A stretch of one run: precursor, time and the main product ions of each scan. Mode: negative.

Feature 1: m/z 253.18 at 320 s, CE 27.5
# mass/charge|height
253.24|999
235.21|75
236.12|6

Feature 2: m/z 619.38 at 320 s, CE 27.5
# mass/charge|height
303.17|999
439.19|764
315.04|493
241.00|349
304.26|180
440.27|143
259.16|91
223.07|52
316.12|42

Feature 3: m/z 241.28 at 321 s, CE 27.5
# mass/charge|height
241.22|999
223.21|52
224.38|13

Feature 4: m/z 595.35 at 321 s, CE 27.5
# mass/charge|height
279.17|999
415.22|664
315.04|540
241.04|365
280.35|177
416.28|153

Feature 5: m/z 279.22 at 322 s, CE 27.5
# mass/charge|height
261.18|999
262.23|116
259.32|48

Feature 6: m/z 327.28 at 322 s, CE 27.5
# mass/charge|height
283.21|999
191.28|77
284.30|43

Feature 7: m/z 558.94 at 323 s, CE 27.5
# mass/charge|height
427.62|999
377.39|190
298.59|133
279.50|114
540.32|112
428.58|80
465.17|79
285.26|66
498.82|65
227.31|62
513.47|49
515.72|48
495.15|47
449.60|46

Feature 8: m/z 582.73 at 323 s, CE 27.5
# mass/charge|height
279.23|999
280.27|41

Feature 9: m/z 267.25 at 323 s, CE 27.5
# mass/charge|height
267.26|999
249.19|719
250.26|100

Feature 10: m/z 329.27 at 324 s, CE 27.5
# mass/charge|height
285.26|999
231.26|67

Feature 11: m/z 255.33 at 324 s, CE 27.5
# mass/charge|height
255.18|999
237.23|201
238.43|43

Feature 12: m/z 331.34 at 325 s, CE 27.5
# mass/charge|height
286.28|999
313.27|330
287.34|89
285.19|72
232.28|69
314.39|67
312.25|48

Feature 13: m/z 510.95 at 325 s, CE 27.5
# mass/charge|height
281.22|999
423.39|838
227.04|529
497.54|518
465.48|457
405.37|431
510.73|430
283.24|372
282.23|342
367.97|342
466.98|338
482.38|294
493.50|288
218.36|285

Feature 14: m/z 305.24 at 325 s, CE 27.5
# mass/charge|height
261.24|999
287.18|301
288.30|49
285.27|48
207.22|43

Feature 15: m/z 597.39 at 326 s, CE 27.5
# mass/charge|height
281.25|999
417.30|622
315.12|410
241.09|352
282.31|173
418.33|105

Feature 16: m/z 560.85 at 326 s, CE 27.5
# mass/charge|height
281.26|999
427.45|737
255.25|601
282.33|283
279.17|271
428.50|194
256.31|102
429.47|94
297.37|84
280.19|53

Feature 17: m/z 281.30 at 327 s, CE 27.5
# mass/charge|height
281.22|999
263.20|907
264.28|177

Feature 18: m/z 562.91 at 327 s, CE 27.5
# mass/charge|height
325.35|999
297.41|791
430.63|414
519.31|365
473.57|318
562.84|231
547.46|205
240.03|192
490.43|172
204.09|164
364.41|106
292.95|106
474.57|99
531.18|90

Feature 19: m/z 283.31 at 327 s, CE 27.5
# mass/charge|height
264.29|999
283.28|402
265.35|128
97.04|110

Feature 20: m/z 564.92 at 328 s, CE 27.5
# mass/charge|height
281.37|999
282.25|723

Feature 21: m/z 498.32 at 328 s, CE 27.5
# mass/charge|height
301.18|999
257.21|282

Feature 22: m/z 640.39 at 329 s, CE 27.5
# mass/charge|height
478.36|999
479.35|183
281.20|57

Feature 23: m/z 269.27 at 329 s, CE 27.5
# mass/charge|height
269.17|999
251.36|264
250.73|44
199.01|12

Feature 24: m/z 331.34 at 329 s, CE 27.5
# mass/charge|height
287.34|999
313.25|586
288.30|170
314.28|143
233.30|137

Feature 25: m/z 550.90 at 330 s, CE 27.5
# mass/charge|height
520.65|999
478.42|977
281.03|821
532.41|782
269.13|716
533.40|461
479.43|394
326.40|339
477.60|334
311.27|330
323.47|301
506.55|290
507.66|290
461.36|263

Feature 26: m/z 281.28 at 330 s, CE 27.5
# mass/charge|height
263.28|999
281.16|670
264.18|326
262.11|59
196.07|42

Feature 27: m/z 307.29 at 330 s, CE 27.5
# mass/charge|height
289.23|999
290.33|216
287.27|66

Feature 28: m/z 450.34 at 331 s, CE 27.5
# mass/charge|height
253.21|999
254.21|86

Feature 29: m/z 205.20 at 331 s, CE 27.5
# mass/charge|height
205.14|999
189.12|35
190.04|6

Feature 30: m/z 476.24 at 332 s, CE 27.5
# mass/charge|height
279.24|999

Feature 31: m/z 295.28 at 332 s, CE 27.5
# mass/charge|height
277.19|999
295.25|212
278.30|199
237.23|125
144.31|50
293.67|45
281.07|43
280.03|43
239.25|42
176.96|41

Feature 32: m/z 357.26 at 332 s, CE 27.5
# mass/charge|height
313.27|999
259.23|99
279.24|81
339.28|70

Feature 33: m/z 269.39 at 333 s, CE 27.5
# mass/charge|height
269.29|999
251.21|544
225.32|78
254.67|53
252.15|40
253.05|35
266.64|35
233.20|23

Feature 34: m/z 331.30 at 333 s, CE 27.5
# mass/charge|height
313.29|999
314.33|179

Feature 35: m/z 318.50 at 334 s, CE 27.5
# mass/charge|height
298.54|999
318.80|76
297.56|48
299.41|43

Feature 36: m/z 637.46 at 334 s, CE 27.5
# mass/charge|height
318.47|999
317.51|677
505.33|659
295.40|364
506.30|230
319.35|164
296.28|90
604.75|76
331.41|63
606.73|52
605.72|46

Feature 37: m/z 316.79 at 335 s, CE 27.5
# mass/charge|height
297.55|999
296.47|142

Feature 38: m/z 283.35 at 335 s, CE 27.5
# mass/charge|height
283.23|999
265.18|519
266.28|28

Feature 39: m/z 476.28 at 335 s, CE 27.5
# mass/charge|height
279.23|999
280.34|45

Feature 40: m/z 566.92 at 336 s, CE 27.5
# mass/charge|height
336.38|999
534.55|777
518.58|589
311.20|585
548.57|444
519.69|404
364.41|384
535.64|340
337.42|271
339.51|252
352.37|242
523.53|139
353.49|131
325.63|122

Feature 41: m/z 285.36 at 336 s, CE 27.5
# mass/charge|height
266.27|999
285.39|297
267.43|105
174.19|92
162.11|70

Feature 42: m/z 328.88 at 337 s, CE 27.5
# mass/charge|height
311.23|999
285.28|196
310.25|103
283.36|83
309.30|54
296.72|47
312.15|42

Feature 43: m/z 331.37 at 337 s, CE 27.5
# mass/charge|height
313.26|999
314.26|175

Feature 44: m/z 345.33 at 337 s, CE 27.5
# mass/charge|height
313.28|999
314.30|225
331.29|54

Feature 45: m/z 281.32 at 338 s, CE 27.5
# mass/charge|height
281.44|999
263.30|750
262.49|681
252.72|166
248.04|141
183.19|135
265.15|111
249.06|89
222.29|71
236.92|66
152.81|40
240.07|40

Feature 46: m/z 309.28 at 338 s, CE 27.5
# mass/charge|height
291.33|999
309.36|353
292.30|119
265.19|87
190.94|84
276.26|62
183.03|55
237.31|53
198.27|45
169.37|42

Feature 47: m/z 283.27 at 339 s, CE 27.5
# mass/charge|height
283.40|999
265.37|735
266.33|72
135.10|66
187.12|61
263.19|51
182.93|36
272.81|32
268.17|32

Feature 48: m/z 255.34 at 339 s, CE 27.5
# mass/charge|height
255.24|999
237.28|122
236.51|109
210.94|68
111.04|36
238.17|21
239.96|13
81.05|11
213.11|11
181.01|10
185.89|9
206.91|9
185.11|8
222.12|7

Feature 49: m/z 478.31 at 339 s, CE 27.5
# mass/charge|height
281.39|999

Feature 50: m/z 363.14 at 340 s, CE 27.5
# mass/charge|height
271.10|999
289.12|577

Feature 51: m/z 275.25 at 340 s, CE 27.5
# mass/charge|height
231.22|999
177.11|141
257.16|101

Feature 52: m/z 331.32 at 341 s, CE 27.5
# mass/charge|height
313.28|999
314.30|230
331.31|46

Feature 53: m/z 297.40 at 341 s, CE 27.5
# mass/charge|height
279.30|999
297.14|313
280.18|141
252.28|68

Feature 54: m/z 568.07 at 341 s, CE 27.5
# mass/charge|height
407.30|999
534.57|169
336.38|115
518.58|87
311.31|70
535.55|53
364.47|47
548.48|42

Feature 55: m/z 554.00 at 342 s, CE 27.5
# mass/charge|height
407.23|999
433.22|42

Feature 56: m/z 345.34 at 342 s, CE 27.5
# mass/charge|height
313.30|999
314.32|210
331.23|47

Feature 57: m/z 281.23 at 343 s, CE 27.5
# mass/charge|height
263.28|999
281.26|985
262.11|577
264.23|264
236.24|96
237.22|74
97.19|73
251.14|65
249.07|52
233.85|42

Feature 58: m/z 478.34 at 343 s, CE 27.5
# mass/charge|height
281.24|999

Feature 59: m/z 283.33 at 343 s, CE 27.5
# mass/charge|height
265.29|999
173.93|394
199.15|209
283.37|184
264.41|148
135.00|141
187.09|141
266.33|114
263.52|104
239.11|87
189.14|73
188.17|65
83.00|63
185.00|60

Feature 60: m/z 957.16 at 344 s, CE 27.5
# mass/charge|height
478.23|999
281.22|107

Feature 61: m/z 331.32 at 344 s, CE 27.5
# mass/charge|height
313.39|999
314.33|162

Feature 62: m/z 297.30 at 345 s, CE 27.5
# mass/charge|height
279.28|999
297.24|434
280.25|398
255.22|202
213.13|139
228.13|135
264.63|111
135.12|106
202.05|61
146.66|55
277.64|52
253.14|49
223.09|47
109.17|41

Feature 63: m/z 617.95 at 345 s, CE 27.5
# mass/charge|height
457.27|999
542.34|772
600.63|450
599.51|285
300.43|215
555.33|198
197.19|195
581.45|170
352.34|164
541.66|126
299.26|122
573.57|119
253.23|106
567.91|102

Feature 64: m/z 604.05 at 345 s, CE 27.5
# mass/charge|height
457.24|999
542.30|763
483.34|142

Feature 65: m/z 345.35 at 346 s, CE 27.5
# mass/charge|height
313.25|999
314.28|241
331.20|54

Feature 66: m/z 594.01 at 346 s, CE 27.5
# mass/charge|height
433.33|999
499.35|220
575.17|160
594.10|138
532.31|124
500.27|118
544.17|105
560.61|104
576.26|101
562.71|95
474.13|95
549.49|91
567.35|73
550.34|64

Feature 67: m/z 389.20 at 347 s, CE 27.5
# mass/charge|height
297.19|999
315.14|782

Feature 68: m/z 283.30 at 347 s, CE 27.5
# mass/charge|height
265.20|999
174.00|649
199.08|299
187.01|295
266.27|159
134.99|153
83.05|118
173.05|92
189.10|92
159.05|91
263.13|79
155.04|73
161.09|68
227.11|64

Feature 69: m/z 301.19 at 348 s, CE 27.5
# mass/charge|height
257.19|999
203.07|67

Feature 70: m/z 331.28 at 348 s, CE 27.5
# mass/charge|height
313.31|999
314.30|253
331.29|52

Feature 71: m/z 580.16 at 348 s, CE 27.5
# mass/charge|height
433.34|999
459.21|76
518.25|44

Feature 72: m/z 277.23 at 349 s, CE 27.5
# mass/charge|height
233.21|999
259.29|303
179.06|60
260.18|49

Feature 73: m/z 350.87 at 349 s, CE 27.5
# mass/charge|height
233.22|999
277.24|536
335.15|523
336.18|382
259.28|240
337.37|82

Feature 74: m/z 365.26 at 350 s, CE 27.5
# mass/charge|height
273.15|999
291.19|567

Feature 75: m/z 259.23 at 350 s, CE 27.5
# mass/charge|height
239.13|999
82.98|435
231.15|417
96.97|394
108.99|335
159.03|262
163.05|230
203.16|230
240.18|214
241.17|200
80.95|198
146.05|172
123.00|165
149.04|148

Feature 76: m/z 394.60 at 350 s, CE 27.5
# mass/charge|height
338.17|999
351.37|864
394.29|831
377.50|740
349.32|736
363.26|439
375.41|420
365.32|409
364.13|406
371.42|370
323.21|360
319.39|299
373.24|295
353.26|285

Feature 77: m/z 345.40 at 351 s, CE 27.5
# mass/charge|height
313.30|999
314.27|168

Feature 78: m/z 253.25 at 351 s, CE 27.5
# mass/charge|height
253.24|999
235.18|283
209.14|41
236.22|29
217.13|14
207.95|13
179.15|12

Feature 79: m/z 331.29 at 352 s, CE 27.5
# mass/charge|height
313.32|999
314.23|156

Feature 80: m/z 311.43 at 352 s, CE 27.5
# mass/charge|height
293.30|999
294.31|171
311.36|125
183.05|120

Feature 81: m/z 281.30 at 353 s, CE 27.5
# mass/charge|height
281.18|999
263.23|863
262.33|225
248.71|84
264.41|69
278.37|55
236.88|52
260.86|50
250.85|45
266.03|40
207.03|39
253.75|36

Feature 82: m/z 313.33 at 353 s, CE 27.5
# mass/charge|height
294.20|999
295.31|932
296.47|95
298.31|50

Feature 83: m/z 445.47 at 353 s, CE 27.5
# mass/charge|height
313.23|999
415.32|303
314.26|221
427.38|122
416.38|107
190.97|89
428.47|56
295.20|45

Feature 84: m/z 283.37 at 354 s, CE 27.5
# mass/charge|height
283.23|999
265.19|777
266.37|175
174.06|160
263.29|87
223.23|57
239.20|53
199.13|48
82.93|47
227.15|46
250.30|38
187.20|35
281.05|33
268.11|32

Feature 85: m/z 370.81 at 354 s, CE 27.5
# mass/charge|height
353.31|999
253.22|936
312.25|675
354.46|581
313.29|556
351.36|447
326.23|399
327.22|337
352.29|334
311.24|278
227.04|263
255.24|194
265.15|180
339.30|156

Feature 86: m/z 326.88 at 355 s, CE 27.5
# mass/charge|height
309.29|999
283.33|853
182.96|213
183.96|201
295.38|187
281.13|151
308.59|111
185.16|111
307.48|95
291.31|69
325.37|68
311.52|63
191.15|54
267.44|54

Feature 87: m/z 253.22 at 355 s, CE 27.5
# mass/charge|height
253.15|999
235.21|286
236.14|60
193.15|12
96.97|12

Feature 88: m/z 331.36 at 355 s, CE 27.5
# mass/charge|height
313.30|999
314.36|234
331.31|43

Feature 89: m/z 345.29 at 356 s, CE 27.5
# mass/charge|height
313.37|999
314.31|145

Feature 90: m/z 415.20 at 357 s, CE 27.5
# mass/charge|height
323.23|999
341.17|961
297.28|115
371.16|104

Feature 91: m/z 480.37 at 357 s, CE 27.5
# mass/charge|height
409.41|999
424.21|747
408.54|121
425.35|61

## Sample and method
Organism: Rattus norvegicus
Acquired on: Thermo Q Exactive Orbitrap
Run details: method: negative mode, reversed phase C18-PFP; material: brain tissue; chromatography: Reversed phase; ACE Excel 2 C18-PFP (100 x 2.1mm, 2um)
Dataset: Cocaine administration and withdrawal
